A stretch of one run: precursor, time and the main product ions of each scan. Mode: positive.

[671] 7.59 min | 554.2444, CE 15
98.986	85
155.009	37
429.237	40
447.244	55
500.212	310
501.212	108
512.305	48
518.221	333
519.222	38
536.230	209
537.233	46
537.243	41
538.231	46
554.244	999

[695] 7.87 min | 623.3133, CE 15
130.079	78
261.129	75
265.009	85
283.019	260
341.303	355
362.284	76
363.287	190
439.342	72
443.251	806
444.252	154
461.264	79
525.370	158
544.902	82
623.313	999

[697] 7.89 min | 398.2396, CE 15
398.240	999

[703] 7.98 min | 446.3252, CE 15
91.054	232
93.070	286
101.976	403
105.070	372
129.068	266
133.099	286
145.105	290
159.116	240
185.134	286
253.195	286
271.201	276
271.209	500
363.933	350
446.323	999

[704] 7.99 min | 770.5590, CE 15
184.073	87
203.180	22
341.303	155
342.308	186
343.310	62
627.533	161
628.534	999
629.539	414
630.545	91
770.558	23

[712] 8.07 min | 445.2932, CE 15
81.069	206
91.056	193
107.087	248
121.103	245
147.082	277
157.101	190
159.117	255
165.049	216
171.116	229
180.957	184
285.183	203
410.278	287
429.327	226
445.291	999

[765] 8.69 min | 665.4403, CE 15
665.441	999

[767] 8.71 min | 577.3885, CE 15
577.389	999

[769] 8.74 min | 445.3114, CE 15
445.311	999

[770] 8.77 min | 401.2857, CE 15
401.285	999

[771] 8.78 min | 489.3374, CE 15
489.337	999

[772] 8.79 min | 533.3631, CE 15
86.097	11
105.068	5
184.073	10
475.211	26
475.221	36
476.213	5
476.225	7
477.224	7
496.228	6
533.363	999

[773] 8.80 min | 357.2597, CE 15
357.228	6
357.260	999

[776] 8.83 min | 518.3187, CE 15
86.096	36
104.105	73
124.997	53
125.000	58
146.982	188
184.073	496
269.287	39
313.272	524
314.276	219
459.245	999
460.240	78
460.250	185
486.262	70
518.318	500

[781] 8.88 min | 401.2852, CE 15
51.915	10
90.958	8
94.080	11
161.891	8
163.863	9
202.891	8
204.815	9
214.986	8
310.111	7
370.769	8
371.239	7
376.113	12
387.248	7
401.286	999

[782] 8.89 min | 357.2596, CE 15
94.071	13
99.975	14
107.085	24
119.085	14
121.102	14
138.987	12
165.123	15
170.995	16
171.118	13
253.050	15
280.985	26
334.097	13
345.159	15
357.260	999

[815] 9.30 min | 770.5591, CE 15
86.097	38
184.073	270
341.299	59
341.306	148
341.314	50
342.306	168
343.309	38
627.533	164
628.535	999
629.532	229
629.547	302
630.547	196
631.555	55
770.566	41

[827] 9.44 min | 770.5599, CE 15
86.097	39
91.055	32
119.087	27
125.000	47
184.073	411
341.305	173
342.306	186
343.313	42
627.529	131
628.535	999
629.541	606
630.546	221
631.558	27
770.571	42

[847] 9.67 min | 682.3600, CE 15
184.073	81
337.024	261
469.112	92
501.351	441
502.359	106
525.179	394
526.181	117
581.240	722
582.244	259
625.344	335
626.348	141
637.302	999
638.303	356
682.362	422

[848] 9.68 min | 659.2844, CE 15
86.097	9
184.074	66
475.303	6
477.319	6
519.406	26
520.406	9
659.284	999

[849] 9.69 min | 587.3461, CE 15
104.109	37
303.273	40
393.678	30
447.306	41
457.278	29
461.313	37
528.305	47
530.258	49
530.279	35
531.285	30
553.340	30
569.336	57
569.347	30
587.347	999

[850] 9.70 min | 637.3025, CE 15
133.089	252
183.093	275
184.072	965
283.262	252
337.020	306
341.307	639
393.082	483
515.366	442
525.176	443
554.584	255
581.242	886
582.237	344
582.251	333
637.302	999

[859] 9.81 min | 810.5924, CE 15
86.097	46
125.001	43
146.981	86
184.073	447
185.078	33
605.548	166
606.551	52
626.518	95
627.527	331
628.533	165
750.507	77
751.520	323
752.522	149
810.593	999

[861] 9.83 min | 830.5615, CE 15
146.983	44
184.072	79
625.520	47
646.471	43
646.488	51
647.497	764
648.484	53
648.501	303
649.504	97
770.472	45
771.488	413
772.492	162
773.489	33
830.562	999

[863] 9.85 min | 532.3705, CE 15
104.107	72
261.146	60
325.043	76
327.207	37
424.329	44
472.329	44
473.299	999
474.302	76
474.309	214
475.304	170
485.274	47
487.838	56
525.775	39
532.365	208

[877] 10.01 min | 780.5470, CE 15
86.097	48
125.000	33
146.982	96
184.073	398
465.233	19
575.500	160
576.503	70
597.482	495
598.485	214
599.488	46
721.474	348
722.477	132
723.478	53
780.547	999

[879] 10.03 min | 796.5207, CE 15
86.096	32
162.958	17
184.074	86
575.496	31
575.507	16
613.441	16
613.461	33
655.458	19
737.449	480
738.450	323
739.446	61
739.461	43
740.465	20
796.519	999

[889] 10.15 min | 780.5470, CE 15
86.097	26
146.982	109
184.072	155
465.236	25
575.502	151
576.503	58
577.510	19
597.482	488
598.485	231
599.490	41
721.472	359
722.476	158
723.478	42
780.546	999

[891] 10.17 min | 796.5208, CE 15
86.097	22
184.073	107
534.844	15
575.493	13
575.504	28
613.457	16
614.459	17
655.567	15
737.449	562
738.452	274
739.454	91
781.542	15
796.521	999

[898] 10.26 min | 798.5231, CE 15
162.956	44
184.073	70
576.501	37
614.456	33
737.441	136
737.458	52
738.452	823
739.449	658
740.448	105
740.465	40
741.463	38
796.517	197
796.533	57
798.524	999

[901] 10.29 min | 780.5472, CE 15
86.097	12
146.982	66
184.073	13
465.235	25
575.500	129
576.504	53
577.507	11
597.482	453
598.486	183
599.489	35
721.474	338
722.477	141
723.482	35
780.547	999

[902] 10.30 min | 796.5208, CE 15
184.073	11
575.501	45
576.504	19
613.454	24
613.466	15
614.460	25
737.448	569
738.451	263
739.452	94
740.450	16
796.521	999

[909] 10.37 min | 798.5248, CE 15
86.099	48
184.074	259
576.494	50
614.458	58
737.445	76
738.442	432
738.457	565
739.451	443
739.464	121
740.450	64
740.466	74
796.511	58
796.528	91
798.526	999

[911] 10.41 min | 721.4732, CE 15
146.980	302
163.018	76
211.062	72
439.288	59
530.620	85
575.501	362
575.512	106
576.491	99
592.829	87
597.485	999
598.485	504
598.496	138
599.497	59
721.478	573

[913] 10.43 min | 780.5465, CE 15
86.097	12
146.982	88
184.072	63
441.237	11
465.236	21
575.500	165
576.500	58
597.482	487
598.486	196
599.492	35
721.473	336
722.476	159
723.478	46
780.547	999

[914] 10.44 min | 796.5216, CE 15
86.097	28
162.956	16
184.072	66
245.145	14
575.501	62
613.459	31
735.288	17
737.447	599
738.447	262
738.462	104
739.436	28
739.453	79
740.452	26
796.521	999

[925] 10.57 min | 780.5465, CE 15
146.982	81
184.070	40
184.074	49
465.231	19
575.501	185
576.496	43
576.508	55
597.482	455
598.485	234
599.488	39
721.475	379
722.476	163
723.482	51
780.548	999

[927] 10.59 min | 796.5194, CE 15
86.097	58
162.955	33
184.073	205
185.081	17
575.501	43
613.466	22
737.431	86
737.449	395
738.450	233
738.476	24
739.449	88
740.464	19
780.550	24
796.521	999

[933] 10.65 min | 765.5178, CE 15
341.306	166
473.029	88
603.534	213
623.490	176
624.503	79
625.514	670
626.521	325
627.534	999
628.547	91
671.950	127
677.395	91
724.486	82
748.875	80
765.526	145

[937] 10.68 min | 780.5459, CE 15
146.981	152
184.074	109
575.502	183
576.504	68
597.483	606
598.484	247
598.498	47
599.486	38
599.497	32
641.549	32
721.472	391
722.480	200
723.478	66
780.546	999

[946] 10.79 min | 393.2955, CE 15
93.035	14
105.070	6
106.064	16
241.200	6
267.156	12
275.787	9
281.171	25
281.177	32
282.182	9
297.008	7
306.165	9
328.799	7
341.105	11
393.296	999

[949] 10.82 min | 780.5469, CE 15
146.983	160
184.074	245
575.488	45
575.501	104
576.504	79
597.483	536
598.483	196
721.473	194
721.487	110
722.473	76
722.491	66
723.479	80
758.565	37
780.547	999

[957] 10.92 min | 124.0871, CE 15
51.022	244
124.084	999
124.088	206

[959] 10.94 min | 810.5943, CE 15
86.101	105
124.998	147
146.979	72
166.063	86
184.072	999
185.080	91
541.384	98
605.556	81
627.526	188
629.469	114
753.456	77
809.030	77
810.584	276
810.597	606

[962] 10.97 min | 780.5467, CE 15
146.983	94
184.072	215
465.234	60
486.692	38
575.496	104
597.483	493
598.478	130
598.491	51
641.546	55
715.269	57
721.478	149
722.475	198
723.488	52
780.547	999

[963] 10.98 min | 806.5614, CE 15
146.982	180
184.073	763
185.073	115
495.073	111
601.521	215
623.495	700
624.494	97
624.504	103
625.504	214
727.586	140
747.493	325
748.551	98
806.558	999
806.572	586

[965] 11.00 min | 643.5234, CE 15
262.252	299
264.263	51
282.282	67
340.290	37
355.057	37
361.274	29
463.300	51
521.310	47
521.689	48
610.583	41
628.596	61
628.607	29
636.126	41
643.525	999

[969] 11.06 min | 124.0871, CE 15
80.050	485
106.026	828
107.059	999
108.054	428
124.089	479

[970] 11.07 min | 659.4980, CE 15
327.185	317
339.291	277
405.103	386
405.207	208
431.304	287
432.244	336
507.593	297
536.360	228
547.837	999
599.276	485
613.574	257
617.402	237
659.489	348
659.503	472

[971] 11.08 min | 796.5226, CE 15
125.000	104
184.074	999
207.032	69
296.126	78
613.516	150
616.441	96
674.520	91
737.441	389
737.471	220
738.455	438
739.724	76
745.557	74
755.608	72
796.521	616

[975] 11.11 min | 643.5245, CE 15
149.056	35
262.254	48
282.280	39
292.164	56
350.926	33
446.267	55
468.299	28
473.915	29
478.135	27
485.663	27
504.285	28
526.756	28
637.932	33
643.523	999

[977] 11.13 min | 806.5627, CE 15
81.072	77
121.100	79
184.072	408
184.078	133
601.502	193
601.515	109
623.499	612
694.237	144
723.483	89
747.471	78
747.492	275
748.488	128
748.499	87
806.561	999

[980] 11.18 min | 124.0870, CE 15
56.415	482
89.700	392
124.089	999

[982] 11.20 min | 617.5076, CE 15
178.169	48
250.249	49
262.258	40
324.324	33
382.902	20
388.696	20
454.067	61
472.077	22
517.385	26
521.712	31
570.236	44
585.590	35
614.543	23
617.508	999

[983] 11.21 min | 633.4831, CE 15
81.071	406
250.288	560
345.145	502
362.220	328
462.711	406
475.339	348
624.400	502
633.481	410
633.492	999

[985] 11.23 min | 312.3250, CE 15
51.918	16
75.934	25
113.140	17
116.107	23
122.073	21
154.849	15
156.130	18
159.124	16
190.930	13
215.807	15
250.869	13
254.113	16
297.688	20
312.325	999

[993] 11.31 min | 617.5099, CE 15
262.251	264
262.256	151
262.310	84
280.259	152
331.166	111
342.023	70
349.184	72
361.268	104
382.201	63
433.280	63
525.664	80
546.537	70
570.565	77
617.510	999

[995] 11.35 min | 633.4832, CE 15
125.098	999
169.104	657
200.149	657
207.139	485
309.052	457
405.771	571
591.278	428
591.502	400

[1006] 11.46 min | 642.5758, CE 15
193.193	52
343.301	52
413.139	59
442.207	71
446.500	64
453.827	76
491.387	45
497.983	94
517.966	52
535.192	49
577.382	71
592.946	92
604.563	78
642.576	999

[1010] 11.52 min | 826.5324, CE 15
146.982	109
184.070	150
184.075	309
621.493	64
643.466	716
644.469	280
645.478	67
646.474	48
744.210	129
767.455	314
768.462	120
768.477	49
780.565	48
826.532	999

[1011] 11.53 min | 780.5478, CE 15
86.098	83
184.073	999
209.079	47
474.308	59
567.449	59
575.486	101
597.476	119
598.373	56
599.486	137
641.549	58
642.556	62
676.711	76
721.479	151
780.543	500

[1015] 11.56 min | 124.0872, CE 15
50.948	364
57.988	390
75.027	451
92.996	349
105.918	484
107.061	739
109.064	390
115.847	308
119.105	492
122.091	779
124.087	999
124.091	173

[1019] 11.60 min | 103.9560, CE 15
62.444	999

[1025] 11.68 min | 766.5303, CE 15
81.069	308
184.074	999
341.309	232
462.367	264
512.241	245
586.487	283
625.504	684
625.520	550
626.523	448
627.535	388
628.542	404
709.468	258
766.530	754
766.541	385

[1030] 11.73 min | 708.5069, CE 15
383.142	197
439.195	184
439.206	261
440.207	129
495.263	999
496.270	245
551.327	490
552.323	197
607.387	427
608.392	155
663.447	502
664.449	234
664.461	99
708.515	92

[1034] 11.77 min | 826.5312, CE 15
146.981	52
184.073	69
331.096	40
621.480	52
621.493	39
643.465	817
644.463	213
644.479	82
645.471	47
723.233	37
767.454	370
767.478	56
768.463	235
826.528	999

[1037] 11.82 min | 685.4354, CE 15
169.099	19
184.069	21
215.188	12
230.157	15
276.201	15
319.222	18
339.286	21
473.977	20
483.698	15
510.723	25
519.313	11
521.253	15
617.509	18
685.432	999

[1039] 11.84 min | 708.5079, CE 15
383.140	155
439.201	446
440.205	146
495.263	999
496.267	278
551.324	793
552.331	290
607.381	200
607.393	328
608.389	334
663.449	747
664.451	373
665.455	117
708.512	101

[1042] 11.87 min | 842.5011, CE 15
86.098	183
184.073	260
500.359	97
603.840	128
659.441	229
670.495	126
783.421	196
783.435	244
784.413	191
784.442	251
786.462	170
800.451	110
830.569	114
842.503	999

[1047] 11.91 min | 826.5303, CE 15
184.072	429
622.491	64
623.493	45
643.444	42
643.466	617
644.457	42
644.471	221
645.481	102
767.446	243
767.462	316
768.458	151
769.466	111
802.520	51
826.528	999

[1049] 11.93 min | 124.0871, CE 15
57.047	558
110.954	302
124.086	999
124.091	619

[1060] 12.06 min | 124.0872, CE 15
77.042	635
79.042	200
107.060	188
124.087	999

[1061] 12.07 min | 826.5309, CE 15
184.073	424
216.183	117
298.999	93
517.460	117
570.023	80
643.464	935
644.468	382
645.487	118
743.974	86
767.464	621
768.459	194
768.470	134
769.469	142
826.529	999

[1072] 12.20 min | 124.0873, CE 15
123.093	378
124.087	999

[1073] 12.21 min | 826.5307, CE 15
124.999	121
147.115	99
184.074	477
491.342	276
535.148	103
621.487	237
643.462	999
644.475	460
645.484	217
767.453	490
767.471	98
769.466	305
769.478	97
826.525	979

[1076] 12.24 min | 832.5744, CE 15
86.096	202
135.119	66
184.073	999
185.074	71
341.301	66
649.497	63
649.507	173
649.522	163
650.521	108
773.495	103
774.500	181
774.521	58
775.499	57
832.576	704

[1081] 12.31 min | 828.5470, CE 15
86.098	161
125.000	88
184.074	999
185.077	42
644.473	69
645.481	606
646.470	37
646.487	203
647.490	123
769.472	450
770.463	75
770.476	109
770.493	58
828.547	713

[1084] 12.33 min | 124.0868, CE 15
123.091	484
124.090	999

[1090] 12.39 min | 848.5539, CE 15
184.070	246
377.713	166
524.238	175
549.495	161
639.387	175
656.353	157
665.487	287
671.355	179
788.456	156
789.485	394
790.475	999
842.039	188
848.547	449
848.563	829

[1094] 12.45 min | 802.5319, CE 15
86.095	128
124.999	107
146.983	85
184.073	999
185.077	70
597.489	60
619.467	910
620.465	99
620.477	168
621.488	68
743.458	392
744.458	168
802.522	307
802.536	659

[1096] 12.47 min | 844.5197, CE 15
105.069	52
171.116	51
184.070	63
526.144	72
588.699	73
661.456	194
662.452	60
662.466	58
720.928	53
785.428	171
785.448	689
786.453	297
789.470	76
844.516	999

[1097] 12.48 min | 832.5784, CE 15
86.097	179
124.999	128
184.073	999
185.074	126
551.072	43
577.347	42
649.490	54
649.511	272
649.524	116
650.507	87
650.528	142
773.505	155
774.507	114
832.578	637

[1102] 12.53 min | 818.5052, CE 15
68.960	46
184.071	243
498.371	33
577.476	43
635.415	37
635.436	65
653.820	42
657.368	34
759.431	371
760.430	90
760.447	56
761.440	55
762.429	31
818.504	999

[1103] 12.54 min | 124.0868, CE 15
83.460	736
119.079	999

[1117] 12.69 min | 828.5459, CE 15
86.097	29
146.981	56
184.069	32
184.074	127
623.501	97
624.503	33
645.482	839
646.486	463
647.491	78
769.474	346
770.477	223
771.473	32
806.557	24
828.547	999

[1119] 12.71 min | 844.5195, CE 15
86.099	24
623.501	18
624.504	25
661.446	36
661.461	27
662.454	24
663.473	29
785.446	620
786.451	290
787.440	62
787.470	31
788.440	28
788.457	31
844.519	999

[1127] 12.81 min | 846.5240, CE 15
624.487	62
662.451	48
662.471	99
707.387	55
784.483	50
785.446	118
786.449	940
787.448	506
787.466	79
788.446	147
788.459	146
844.506	79
844.536	53
846.522	999

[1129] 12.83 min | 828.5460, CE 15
146.982	39
184.073	83
623.499	70
624.514	25
645.481	870
646.484	339
647.480	37
647.492	51
648.487	20
769.473	437
770.474	211
771.484	64
806.555	25
828.546	999

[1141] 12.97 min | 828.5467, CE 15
86.097	21
146.982	76
184.074	84
513.237	31
623.501	74
624.508	45
645.482	739
646.484	272
647.487	107
769.473	477
770.465	71
770.481	138
771.482	58
828.547	999

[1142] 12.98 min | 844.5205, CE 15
162.953	17
623.496	27
624.509	16
661.453	70
662.455	33
662.471	15
663.459	20
778.527	15
785.448	708
786.451	378
787.438	31
787.454	152
788.451	23
844.520	999

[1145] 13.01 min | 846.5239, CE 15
163.018	72
510.910	80
728.628	81
778.527	114
785.446	320
786.443	935
786.462	299
787.437	159
787.454	619
788.444	161
788.459	196
844.512	106
844.525	250
846.522	999

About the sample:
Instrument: Waters SYNAPT G2-S
